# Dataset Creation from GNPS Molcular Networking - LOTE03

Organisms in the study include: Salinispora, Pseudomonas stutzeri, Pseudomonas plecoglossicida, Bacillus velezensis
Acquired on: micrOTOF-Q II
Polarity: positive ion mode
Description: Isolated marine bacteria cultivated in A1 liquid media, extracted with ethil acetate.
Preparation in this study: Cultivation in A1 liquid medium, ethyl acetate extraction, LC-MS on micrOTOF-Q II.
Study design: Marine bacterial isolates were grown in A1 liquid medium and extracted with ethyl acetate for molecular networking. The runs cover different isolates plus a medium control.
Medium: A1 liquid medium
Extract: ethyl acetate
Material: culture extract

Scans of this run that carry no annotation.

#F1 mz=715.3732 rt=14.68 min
305.145 5.2 | 306.156 4.2 | 307.170 3.2 | 308.137 3.1 | 309.192 4.1 | 310.110 8.1 | 316.127 3.1 | 351.079 3.3 | 363.165 3.5 | 364.178 4.5 | 391.107 5.2 | 391.209 8.4 | 421.232 4.1 | 429.229 4.2 | 431.231 31.0 | 432.240 7.3 | 436.214 3.3 | 449.238 15.1 | 450.255 3.4 | 684.328 5.6 | 713.334 7.6 | 715.370 100.0

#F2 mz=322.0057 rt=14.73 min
103.981 2.9 | 105.062 3.6 | 110.006 3.5 | 130.997 7.7 | 241.991 7.0 | 254.123 6.8 | 258.001 3.6 | 258.915 4.9 | 259.983 14.1 | 272.122 7.9 | 273.115 3.2 | 273.997 61.7 | 274.995 15.2 | 275.997 10.5 | 288.972 24.0 | 290.137 8.8 | 290.981 6.4 | 291.134 3.2 | 302.110 3.0 | 303.992 100.0 | 304.998 20.8 | 305.989 23.4

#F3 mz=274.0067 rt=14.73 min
91.050 48.7 | 92.058 48.7 | 94.997 35.9 | 95.056 44.4 | 103.057 45.3 | 105.057 35.0 | 108.051 44.4 | 110.980 34.2 | 115.050 65.8 | 117.089 41.0 | 120.028 32.5 | 121.071 100.0 | 128.055 43.6 | 130.052 38.4 | 132.047 37.6 | 136.017 39.3 | 142.054 39.3 | 145.058 34.2 | 160.090 41.9 | 255.990 41.0 | 256.092 36.8 | 272.163 39.3

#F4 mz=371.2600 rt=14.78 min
94.062 8.4 | 105.069 12.8 | 107.078 9.0 | 120.043 18.1 | 132.040 21.7 | 271.113 8.6 | 287.079 8.8 | 288.023 10.0 | 295.088 8.1 | 299.186 8.8 | 312.155 12.7 | 313.088 8.8 | 315.071 23.8 | 316.142 10.6 | 323.103 8.6 | 333.080 10.4 | 336.200 100.0 | 337.191 29.8 | 352.118 8.9 | 353.252 38.7 | 354.210 41.6 | 355.265 24.9

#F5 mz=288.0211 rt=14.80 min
103.047 23.6 | 106.067 13.8 | 107.032 11.4 | 110.060 16.7 | 113.044 15.0 | 114.090 15.6 | 117.054 15.2 | 123.062 16.7 | 126.059 12.6 | 152.013 12.6 | 165.019 11.4 | 167.999 14.2 | 254.209 11.2 | 255.041 30.3 | 268.055 15.8 | 270.002 89.2 | 272.058 16.1 | 272.131 12.4 | 272.998 100.0 | 274.001 19.7 | 274.983 20.9 | 286.318 41.2

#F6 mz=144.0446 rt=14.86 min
85.001 17.5 | 89.036 13.7 | 99.016 25.1 | 112.061 13.3 | 113.025 100.0 | 114.023 41.1 | 117.058 14.5 | 126.028 15.2 | 127.050 15.2 | 144.048 28.9

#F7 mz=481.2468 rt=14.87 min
119.067 11.2 | 120.076 27.5 | 146.047 14.4 | 271.053 11.0 | 273.146 15.3 | 283.144 24.7 | 297.099 12.8 | 309.128 13.4 | 311.140 51.8 | 318.173 23.8 | 319.105 13.5 | 342.261 12.0 | 343.159 13.5 | 344.120 14.4 | 360.115 11.6 | 370.107 11.4 | 382.181 36.8 | 445.002 15.0 | 463.151 14.9 | 465.169 16.2 | 479.164 100.0 | 481.244 37.1

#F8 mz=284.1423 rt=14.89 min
91.050 32.6 | 96.074 17.6 | 97.008 11.2 | 100.071 14.7 | 103.054 44.1 | 105.081 24.9 | 107.070 14.4 | 111.061 12.8 | 115.060 13.7 | 119.060 9.3 | 120.045 40.3 | 130.068 65.5 | 132.045 15.3 | 141.074 11.2 | 145.023 12.5 | 165.988 7.7 | 255.130 11.5 | 265.136 56.9 | 266.092 12.8 | 268.084 14.1 | 276.063 8.9 | 282.080 100.0

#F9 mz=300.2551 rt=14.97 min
92.051 22.3 | 95.080 24.7 | 97.019 21.4 | 99.024 30.1 | 119.069 22.3 | 120.040 29.6 | 125.075 21.8 | 126.032 41.3 | 127.154 21.8 | 131.065 27.2 | 135.056 27.7 | 253.020 72.8 | 254.019 70.4 | 255.021 33.0 | 269.977 38.8 | 270.150 31.1 | 281.123 47.6 | 282.051 33.5 | 283.098 27.7 | 284.133 78.6 | 284.991 100.0 | 298.051 21.8

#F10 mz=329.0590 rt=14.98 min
105.060 6.1 | 107.052 5.9 | 115.048 4.7 | 120.035 7.7 | 139.046 5.1 | 267.042 8.1 | 267.188 4.5 | 269.963 4.5 | 275.196 4.5 | 279.996 6.3 | 283.063 100.0 | 284.067 33.3 | 285.065 8.1 | 285.992 4.8 | 296.030 24.3 | 297.038 44.4 | 298.047 5.4 | 309.103 7.7 | 311.057 35.6 | 312.063 9.8 | 313.075 4.9 | 314.005 59.0

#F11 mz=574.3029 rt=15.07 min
105.065 0.5 | 262.068 0.6 | 264.085 0.8 | 276.088 1.6 | 277.083 0.6 | 278.098 2.0 | 290.100 0.5 | 458.212 1.1 | 538.274 1.3 | 539.282 0.8 | 556.290 1.7 | 557.298 1.0 | 574.298 100.0

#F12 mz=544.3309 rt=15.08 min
120.041 100.0 | 121.045 7.7 | 136.075 2.1 | 138.054 17.3 | 335.237 3.0 | 353.246 11.9 | 354.249 3.3 | 371.257 6.0 | 389.268 4.9

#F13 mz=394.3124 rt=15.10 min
98.092 16.3 | 99.096 1.0 | 105.066 1.1 | 107.080 0.6 | 109.096 0.7 | 126.125 0.9 | 133.099 2.5 | 378.280 1.4 | 379.285 0.7 | 392.290 1.0 | 394.311 100.0

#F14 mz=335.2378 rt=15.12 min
95.089 10.0 | 119.082 9.8 | 120.044 10.5 | 132.034 10.9 | 273.133 10.4 | 273.957 9.8 | 281.196 12.1 | 282.195 12.4 | 291.223 19.0 | 292.203 10.5 | 293.204 11.5 | 297.221 30.5 | 298.217 17.1 | 300.169 11.3 | 301.108 24.5 | 315.137 10.9 | 317.106 20.7 | 317.223 100.0 | 318.120 13.9 | 318.236 37.8 | 319.111 53.3 | 319.209 10.5

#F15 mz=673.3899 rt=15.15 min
104.047 2.2 | 130.063 10.6 | 150.056 7.2 | 249.104 26.0 | 250.106 7.6 | 267.113 100.0 | 268.116 20.7 | 269.117 2.1 | 353.244 6.5 | 371.258 5.3 | 389.269 10.1 | 390.269 3.9 | 407.279 13.9 | 408.283 3.4

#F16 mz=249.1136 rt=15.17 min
91.048 10.1 | 98.049 5.1 | 100.062 5.3 | 102.039 10.5 | 103.047 36.3 | 104.043 78.3 | 105.071 8.1 | 106.064 5.5 | 109.092 5.1 | 113.059 5.7 | 115.032 5.1 | 118.060 13.2 | 120.038 10.3 | 128.058 6.6 | 130.064 100.0 | 140.067 6.1 | 141.076 6.8 | 143.077 5.4 | 147.103 11.7 | 155.091 6.3 | 204.072 5.1 | 233.189 5.1

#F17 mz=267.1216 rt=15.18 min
103.050 10.0 | 104.046 93.7 | 105.050 14.8 | 117.056 4.0 | 118.065 7.0 | 128.050 3.4 | 130.063 100.0 | 131.068 9.3 | 132.052 3.4 | 150.056 2.6 | 249.102 32.1 | 250.105 9.2

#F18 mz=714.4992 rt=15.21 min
121.062 1.5 | 260.131 1.6 | 263.066 1.3 | 267.104 1.2 | 305.179 1.8 | 306.150 3.3 | 307.137 2.4 | 310.184 1.8 | 311.121 1.7 | 312.230 1.2 | 331.068 1.2 | 334.122 1.2 | 353.251 1.6 | 371.260 1.6 | 389.257 1.2 | 399.173 1.3 | 407.284 2.9 | 429.252 1.2 | 429.398 1.3 | 711.370 1.6 | 712.260 2.2 | 714.493 100.0

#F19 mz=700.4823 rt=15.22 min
98.091 3.6 | 277.091 3.8 | 277.217 4.2 | 278.103 7.5 | 280.074 3.8 | 290.090 5.5 | 291.105 4.0 | 295.121 9.7 | 296.125 6.4 | 298.077 4.3 | 347.105 4.8 | 353.250 6.0 | 371.255 7.4 | 389.269 9.4 | 403.103 3.6 | 407.297 8.5 | 411.175 3.9 | 490.326 5.8 | 497.076 3.6 | 565.142 3.9 | 698.247 5.5 | 700.475 100.0

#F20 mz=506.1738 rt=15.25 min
301.103 2.8 | 323.112 5.5 | 324.114 2.9 | 325.107 4.2 | 335.107 2.9 | 337.083 2.6 | 338.097 2.5 | 342.138 3.7 | 351.111 14.5 | 352.119 12.0 | 369.104 3.5 | 370.114 2.1 | 398.125 3.1 | 410.127 5.0 | 426.133 3.0 | 428.133 3.0 | 438.122 2.9 | 454.119 4.3 | 455.126 2.7 | 489.163 2.1 | 504.248 2.7 | 506.170 100.0

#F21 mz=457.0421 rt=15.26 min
97.001 4.4 | 98.000 14.9 | 99.026 6.0 | 105.066 6.5 | 126.036 23.5 | 286.001 95.7 | 287.010 9.5 | 288.000 16.4 | 290.074 4.4 | 302.096 4.8 | 305.107 4.4 | 320.122 4.5 | 322.104 5.3 | 346.119 5.1 | 365.123 4.6 | 403.249 4.8 | 410.026 6.3 | 439.153 8.3 | 441.167 10.8 | 441.261 6.5 | 455.235 5.5 | 457.039 100.0

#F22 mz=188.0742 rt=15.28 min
84.987 18.3 | 89.034 34.9 | 95.014 27.4 | 99.021 18.8 | 102.027 37.6 | 102.980 5.9 | 104.043 31.2 | 108.069 14.5 | 115.045 100.0 | 116.053 30.6 | 117.051 58.1 | 119.059 19.9 | 128.037 39.3 | 131.061 22.0 | 139.044 41.4 | 140.048 21.5 | 143.118 21.5 | 169.155 17.2 | 170.047 21.5 | 172.120 17.2

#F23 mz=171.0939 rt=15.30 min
81.878 4.2 | 91.050 40.6 | 102.048 53.0 | 102.849 5.7 | 103.043 100.0 | 104.048 89.7 | 109.111 11.3 | 112.045 14.5 | 115.049 73.8 | 116.045 31.4 | 117.060 27.6 | 122.085 13.1 | 123.071 12.0 | 142.938 2.8 | 144.090 7.1 | 146.054 9.5 | 155.063 13.1

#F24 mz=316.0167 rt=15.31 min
91.045 2.1 | 109.013 2.4 | 270.007 100.0 | 271.005 13.3 | 272.002 14.0 | 298.000 7.6 | 300.120 2.0 | 314.342 4.9 | 316.014 5.7

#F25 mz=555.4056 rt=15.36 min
98.089 3.4 | 283.083 1.6 | 314.280 1.6 | 337.253 3.2 | 351.290 7.3 | 365.293 8.2 | 366.299 27.9 | 367.303 5.8 | 378.300 2.2 | 379.315 5.3 | 385.238 3.0 | 393.330 3.0 | 394.342 2.1 | 398.210 1.8 | 403.244 1.8 | 421.130 2.0 | 421.328 1.9 | 465.391 2.0 | 483.406 1.5 | 539.176 1.6 | 553.267 2.7 | 555.403 100.0

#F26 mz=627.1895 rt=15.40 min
309.085 3.4 | 325.100 4.5 | 336.096 4.4 | 398.123 3.2 | 410.134 6.3 | 411.131 3.7 | 426.136 2.6 | 427.129 7.1 | 428.140 17.8 | 429.143 5.5 | 438.125 8.1 | 439.131 4.7 | 454.117 26.1 | 455.129 10.3 | 456.128 3.1 | 472.115 4.8 | 474.150 2.6 | 490.141 7.9 | 491.132 4.8 | 625.178 10.2 | 625.384 5.5 | 627.189 100.0

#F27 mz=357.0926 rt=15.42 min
101.112 4.9 | 102.034 100.0 | 103.037 10.6 | 104.026 5.1 | 109.079 4.9 | 112.075 46.6 | 114.027 8.3 | 120.049 9.2 | 144.039 6.5 | 190.045 4.7 | 294.095 5.3 | 297.092 5.1 | 298.122 7.1 | 306.076 7.7 | 309.099 5.1 | 311.114 5.2 | 319.081 7.3 | 321.197 5.4 | 337.119 9.4 | 338.123 9.8 | 339.121 9.6 | 355.266 10.1

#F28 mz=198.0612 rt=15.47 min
93.048 16.6 | 96.060 4.1 | 97.051 11.0 | 97.995 8.1 | 98.092 8.1 | 103.052 10.5 | 107.986 8.1 | 108.082 7.8 | 109.087 12.0 | 112.023 5.9 | 113.061 10.5 | 114.041 8.3 | 114.941 6.6 | 115.049 100.0 | 116.043 9.3 | 128.068 8.8 | 129.059 6.8 | 139.082 8.5 | 141.044 8.5 | 142.070 8.1

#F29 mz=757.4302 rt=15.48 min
120.077 20.6 | 273.182 7.8 | 296.165 8.9 | 314.178 8.2 | 317.094 15.2 | 329.111 11.9 | 333.168 8.8 | 335.102 53.7 | 337.109 8.0 | 349.199 11.0 | 351.103 18.8 | 386.257 9.4 | 414.329 21.1 | 422.147 14.1 | 422.308 15.2 | 433.021 10.4 | 493.269 24.5 | 494.257 9.4 | 511.282 8.2 | 592.346 37.4 | 593.350 10.3 | 757.421 100.0

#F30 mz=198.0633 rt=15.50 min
89.025 6.5 | 92.046 17.7 | 96.008 28.5 | 96.060 26.3 | 97.026 19.4 | 98.022 7.0 | 101.073 13.4 | 104.052 25.8 | 109.065 19.9 | 110.101 19.9 | 111.089 5.9 | 112.129 14.0 | 112.900 10.8 | 114.987 4.8 | 115.054 100.0 | 116.053 32.3 | 120.051 17.7 | 129.070 14.5 | 189.183 5.4

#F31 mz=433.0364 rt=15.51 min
96.041 2.3 | 105.069 1.4 | 265.040 3.1 | 267.070 1.7 | 279.061 1.9 | 295.049 1.4 | 297.013 1.4 | 298.027 2.3 | 306.052 1.8 | 311.028 2.4 | 321.251 2.4 | 325.014 2.6 | 326.014 4.0 | 327.023 1.5 | 339.034 5.2 | 339.264 5.3 | 353.039 1.7 | 387.030 5.8 | 388.038 1.4 | 414.299 15.8 | 415.296 4.4 | 433.035 100.0

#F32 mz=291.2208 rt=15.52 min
91.049 54.8 | 95.087 21.8 | 96.038 20.3 | 103.047 21.8 | 104.049 18.8 | 106.091 15.7 | 115.041 18.3 | 116.989 20.3 | 143.075 14.2 | 159.839 17.8 | 210.129 26.4 | 253.169 17.8 | 254.122 14.7 | 256.135 23.9 | 262.131 18.8 | 271.274 15.7 | 272.150 16.7 | 274.075 20.8 | 274.141 24.9 | 275.023 20.8 | 275.128 18.8 | 289.285 100.0

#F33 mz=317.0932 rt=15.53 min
103.055 53.6 | 105.064 71.1 | 107.091 45.4 | 109.096 52.6 | 117.074 45.4 | 118.060 49.5 | 120.059 45.4 | 147.100 49.5 | 253.062 52.6 | 262.089 56.7 | 268.051 72.2 | 269.103 64.9 | 270.139 88.7 | 271.088 78.4 | 273.948 48.5 | 281.150 54.6 | 288.153 45.4 | 298.095 70.1 | 299.092 74.2 | 300.141 100.0 | 301.198 58.7 | 317.090 82.5

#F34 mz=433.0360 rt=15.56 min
267.055 1.3 | 293.039 1.5 | 295.052 1.4 | 298.021 2.1 | 305.045 1.3 | 306.041 1.9 | 307.053 2.4 | 308.057 1.8 | 311.029 2.6 | 313.015 1.0 | 325.010 2.1 | 326.016 3.6 | 327.022 1.2 | 339.029 4.6 | 341.035 1.2 | 353.045 1.0 | 356.977 1.2 | 387.032 5.5 | 388.030 1.7 | 414.307 2.5 | 415.292 1.8 | 433.035 100.0

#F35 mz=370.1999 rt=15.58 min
104.055 25.6 | 105.059 41.2 | 107.084 30.7 | 116.053 28.5 | 243.092 27.1 | 271.074 23.5 | 273.166 45.5 | 287.184 24.9 | 288.064 43.7 | 299.098 45.5 | 306.121 48.7 | 308.099 40.1 | 317.096 56.7 | 322.150 25.3 | 325.169 24.9 | 335.100 81.6 | 335.230 38.3 | 336.108 41.2 | 336.201 32.5 | 352.147 27.4 | 353.131 100.0 | 354.213 24.9

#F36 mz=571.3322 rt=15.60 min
98.095 2.9 | 126.088 2.9 | 289.136 3.0 | 321.099 3.2 | 329.133 2.4 | 333.120 5.0 | 389.122 2.4 | 411.171 2.3 | 492.226 2.6 | 501.387 2.4 | 507.260 2.4 | 520.257 2.3 | 522.270 19.1 | 523.279 9.0 | 524.263 2.4 | 535.506 3.7 | 540.278 18.8 | 541.287 4.1 | 554.221 2.4 | 556.288 2.5 | 569.299 3.7 | 571.325 100.0

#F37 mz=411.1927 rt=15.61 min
105.063 5.6 | 118.059 3.4 | 120.048 3.3 | 144.072 3.2 | 150.053 4.4 | 275.091 3.5 | 289.132 4.3 | 290.127 3.7 | 291.107 8.8 | 307.144 17.1 | 317.124 14.7 | 335.137 100.0 | 336.139 22.4 | 337.134 4.8 | 341.246 39.5 | 342.246 10.3 | 353.149 6.9 | 359.250 35.2 | 360.253 6.1 | 375.158 4.6 | 409.189 4.3 | 411.190 6.9

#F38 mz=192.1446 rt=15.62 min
91.047 49.7 | 92.049 9.5 | 100.073 6.9 | 107.045 2.7 | 108.113 2.0 | 109.054 2.3 | 115.047 2.4 | 118.075 2.0 | 119.048 100.0 | 120.048 10.5 | 121.063 2.0

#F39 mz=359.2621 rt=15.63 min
105.063 16.7 | 120.039 10.1 | 270.153 9.3 | 274.092 19.0 | 297.112 12.8 | 300.097 11.5 | 303.225 9.6 | 306.223 10.6 | 307.114 9.5 | 310.131 10.3 | 322.224 9.8 | 323.174 9.8 | 326.105 13.1 | 326.200 9.3 | 340.100 29.9 | 341.123 13.6 | 341.250 100.0 | 342.137 11.5 | 342.248 29.1 | 343.078 32.7 | 344.074 11.1 | 357.192 19.6

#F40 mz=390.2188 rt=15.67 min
95.080 3.9 | 104.049 4.7 | 105.063 10.4 | 118.054 5.3 | 149.026 3.3 | 150.055 15.0 | 256.122 5.3 | 297.088 3.6 | 326.206 9.8 | 328.217 3.3 | 336.194 100.0 | 337.205 21.1 | 339.277 4.4 | 353.255 14.9 | 354.206 74.6 | 355.215 19.3 | 356.284 11.9 | 360.105 3.3 | 371.256 30.3 | 372.222 20.4 | 373.221 6.4 | 388.177 5.0

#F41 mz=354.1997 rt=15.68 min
91.048 57.7 | 105.063 79.5 | 107.082 34.6 | 145.110 37.8 | 276.118 59.6 | 277.046 37.2 | 279.101 41.7 | 279.249 38.4 | 308.087 39.8 | 309.107 46.8 | 313.182 41.7 | 317.106 43.6 | 320.132 43.6 | 323.104 48.1 | 334.112 43.6 | 335.113 74.3 | 335.216 100.0 | 336.200 47.4 | 337.116 62.2 | 337.191 64.7 | 341.083 37.8 | 352.186 98.1

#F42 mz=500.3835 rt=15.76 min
117.085 100.0 | 275.065 25.7 | 278.103 42.2 | 302.109 21.5 | 309.086 27.7 | 309.229 29.6 | 310.225 29.6 | 318.116 22.4 | 323.076 26.0 | 335.104 24.9 | 336.090 21.8 | 349.247 26.8 | 351.233 22.1 | 362.139 27.7 | 447.256 39.4 | 469.177 37.2 | 471.179 22.1 | 481.293 25.7 | 483.342 65.1 | 484.339 26.2 | 485.350 26.2 | 498.266 54.7

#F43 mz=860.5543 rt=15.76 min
272.135 37.8 | 286.104 41.7 | 306.108 37.8 | 319.096 41.7 | 353.238 37.8 | 389.262 63.0 | 393.121 50.4 | 397.148 73.2 | 400.152 48.8 | 404.176 37.8 | 411.114 44.1 | 415.140 47.2 | 433.015 41.7 | 438.217 100.0 | 439.077 37.8 | 440.210 60.6 | 444.136 52.7 | 455.014 55.1 | 455.278 55.9 | 456.163 48.8 | 457.115 38.6 | 537.500 42.5

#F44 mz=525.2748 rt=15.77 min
120.072 20.1 | 259.099 17.6 | 299.135 36.9 | 311.144 39.6 | 322.127 18.8 | 323.146 20.9 | 327.133 43.7 | 330.162 20.1 | 346.195 39.7 | 353.260 18.8 | 371.242 28.1 | 378.203 32.4 | 387.104 17.0 | 389.156 35.4 | 419.112 18.8 | 426.201 66.8 | 446.211 54.9 | 497.276 22.5 | 507.347 22.9 | 508.214 24.2 | 522.279 100.0 | 523.282 91.2

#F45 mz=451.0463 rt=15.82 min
286.002 100.0 | 287.003 12.8 | 287.998 13.8 | 331.986 2.2

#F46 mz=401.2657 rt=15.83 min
96.037 17.5 | 98.087 22.0 | 110.093 17.8 | 120.045 21.0 | 278.018 16.8 | 281.079 22.6 | 283.100 20.4 | 292.268 16.8 | 306.101 19.4 | 311.141 16.5 | 340.224 16.8 | 346.190 24.9 | 350.215 18.8 | 367.317 42.4 | 368.202 26.9 | 382.287 22.0 | 383.137 17.2 | 383.294 21.7 | 384.119 31.7 | 385.159 27.2 | 385.300 40.8 | 399.334 100.0

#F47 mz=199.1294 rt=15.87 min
90.035 7.8 | 91.048 76.8 | 92.051 9.5 | 93.040 7.8 | 103.051 11.2 | 107.052 13.0 | 108.074 39.2 | 111.051 13.5 | 115.047 24.2 | 116.059 29.9 | 117.062 13.5 | 121.074 100.0 | 122.068 8.0 | 127.060 15.4 | 128.059 70.3 | 129.056 13.7 | 130.060 12.4 | 132.076 8.2 | 139.083 30.1 | 142.052 14.7 | 143.076 8.4 | 146.997 8.2

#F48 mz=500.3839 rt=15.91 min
91.051 14.1 | 117.089 87.6 | 122.060 11.4 | 271.092 24.7 | 273.058 13.3 | 278.121 19.3 | 283.110 13.2 | 291.209 41.9 | 309.221 59.7 | 314.125 13.5 | 316.113 11.5 | 317.086 14.4 | 345.094 17.8 | 349.266 11.4 | 363.154 12.6 | 365.072 15.0 | 425.325 19.9 | 481.314 13.2 | 482.168 18.4 | 483.352 100.0 | 484.343 26.7 | 498.240 14.1

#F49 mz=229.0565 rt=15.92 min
86.001 4.5 | 89.033 17.5 | 90.032 5.0 | 93.033 2.5 | 95.078 9.0 | 109.088 2.1 | 111.987 3.2 | 113.021 3.2 | 115.046 10.3 | 116.049 100.0 | 117.053 7.4 | 134.042 2.3 | 140.044 5.2 | 141.919 2.1 | 144.042 45.7

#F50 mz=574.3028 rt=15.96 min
120.043 4.2 | 262.072 3.1 | 275.076 1.5 | 276.082 5.9 | 277.085 2.2 | 278.100 2.7 | 289.093 1.6 | 290.097 4.8 | 291.101 2.2 | 292.109 2.2 | 385.306 5.9 | 396.177 1.3 | 403.318 3.5 | 501.317 2.8 | 502.336 2.0 | 520.276 1.5 | 521.272 1.5 | 538.275 12.0 | 539.275 5.1 | 540.286 1.5 | 556.296 2.4 | 574.298 100.0

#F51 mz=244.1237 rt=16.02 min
95.074 23.9 | 102.032 30.8 | 103.060 100.0 | 104.037 34.3 | 105.050 53.7 | 107.071 37.3 | 108.046 24.9 | 115.048 26.4 | 116.054 50.7 | 117.056 54.2 | 118.037 21.9 | 121.067 55.2 | 128.047 97.5 | 129.051 46.3 | 130.033 57.2 | 134.065 62.2 | 145.072 30.3 | 146.102 23.9 | 149.106 23.9 | 161.043 53.7 | 182.075 52.2 | 226.091 46.3

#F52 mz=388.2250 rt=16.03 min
92.047 19.1 | 101.053 14.9 | 105.067 21.8 | 128.055 13.2 | 135.080 14.1 | 277.097 13.0 | 290.065 12.4 | 317.222 13.6 | 334.203 16.1 | 335.244 29.1 | 336.199 13.0 | 344.134 13.0 | 353.241 100.0 | 354.247 45.9 | 368.097 13.6 | 369.112 17.2 | 369.237 19.3 | 371.115 19.1 | 371.249 61.2 | 372.131 26.2 | 372.252 26.6 | 386.126 26.2

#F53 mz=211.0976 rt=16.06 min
97.025 2.2 | 98.052 3.4 | 103.043 3.0 | 107.067 2.2 | 108.060 2.1 | 109.071 3.2 | 113.033 6.1 | 114.035 6.2 | 115.050 100.0 | 116.053 10.7 | 117.057 4.7 | 132.058 2.4 | 139.057 2.4 | 140.049 15.0 | 141.055 4.4 | 167.067 3.6 | 169.081 2.7

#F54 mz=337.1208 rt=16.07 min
105.063 4.3 | 120.040 11.8 | 255.096 8.6 | 268.133 28.5 | 269.137 11.2 | 272.095 6.7 | 273.111 5.2 | 283.089 4.7 | 284.088 4.4 | 286.143 33.3 | 287.143 8.8 | 300.084 4.6 | 301.100 53.5 | 302.103 5.3 | 304.156 38.7 | 305.163 7.5 | 311.087 5.0 | 319.106 87.5 | 320.104 19.5 | 321.135 7.6 | 335.211 4.4 | 337.117 100.0

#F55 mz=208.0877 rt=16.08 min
96.003 17.9 | 96.993 20.0 | 97.069 22.6 | 102.048 20.5 | 103.055 38.4 | 104.052 73.7 | 105.055 18.4 | 106.064 18.4 | 108.073 22.6 | 109.002 25.8 | 109.070 22.1 | 111.014 16.8 | 114.029 17.4 | 115.058 100.0 | 118.074 20.0 | 120.039 34.2 | 121.075 23.2 | 122.019 21.1 | 123.099 20.0 | 124.007 19.5 | 128.040 17.9 | 165.021 17.9

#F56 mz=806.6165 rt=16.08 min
106.083 15.1 | 329.996 55.7 | 342.232 12.4 | 343.321 14.5 | 350.172 12.6 | 353.236 13.9 | 363.097 13.2 | 385.243 16.8 | 401.187 16.8 | 402.098 14.3 | 423.319 12.6 | 457.170 18.3 | 467.247 13.2 | 680.540 75.4 | 681.538 100.0 | 682.535 26.9 | 698.544 34.4 | 699.545 58.6 | 700.562 22.9 | 716.550 41.0 | 717.565 44.7 | 735.551 29.6

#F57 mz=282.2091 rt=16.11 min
84.073 3.5 | 91.052 6.2 | 94.035 2.6 | 100.070 4.2 | 102.088 100.0 | 103.086 5.2 | 105.052 3.9 | 107.073 2.2 | 114.085 5.9 | 116.112 2.3 | 125.087 6.2 | 128.077 9.2 | 135.050 4.4 | 252.115 8.2 | 253.040 2.3 | 262.097 2.6 | 263.114 2.2 | 264.190 45.7 | 265.097 14.6 | 265.195 14.1 | 266.086 2.4 | 280.215 3.2

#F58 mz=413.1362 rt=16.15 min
104.044 17.0 | 105.032 9.9 | 107.077 3.5 | 116.044 6.9 | 120.047 3.2 | 132.042 100.0 | 133.056 4.5 | 146.059 5.1 | 150.055 13.6 | 264.083 27.1 | 276.086 2.3 | 289.099 2.7 | 295.101 4.1 | 317.093 2.5 | 335.096 4.7 | 381.115 2.0 | 395.124 31.0 | 396.134 5.6 | 397.129 2.0 | 397.245 2.2 | 411.292 3.0

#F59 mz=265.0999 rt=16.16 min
89.030 47.1 | 90.038 15.6 | 93.028 14.4 | 99.029 12.2 | 104.041 16.8 | 105.020 15.6 | 115.051 22.9 | 116.043 100.0 | 118.059 21.7 | 123.999 12.9 | 126.035 12.9 | 128.047 33.0 | 129.065 20.8 | 130.064 11.9 | 131.033 12.5 | 135.073 12.5 | 142.059 28.4 | 144.041 16.8 | 145.035 17.1 | 161.125 13.1 | 247.092 24.2 | 248.086 21.1

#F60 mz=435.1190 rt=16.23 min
91.044 16.3 | 265.035 12.3 | 266.051 13.9 | 274.065 13.5 | 278.114 13.7 | 279.104 14.5 | 281.095 19.9 | 298.067 62.4 | 299.104 20.1 | 307.101 12.9 | 309.054 12.3 | 326.022 19.3 | 339.016 21.1 | 382.292 20.9 | 386.105 12.3 | 398.190 15.7 | 406.146 22.7 | 416.221 15.3 | 417.115 13.3 | 418.151 20.7 | 419.202 23.9 | 433.035 100.0
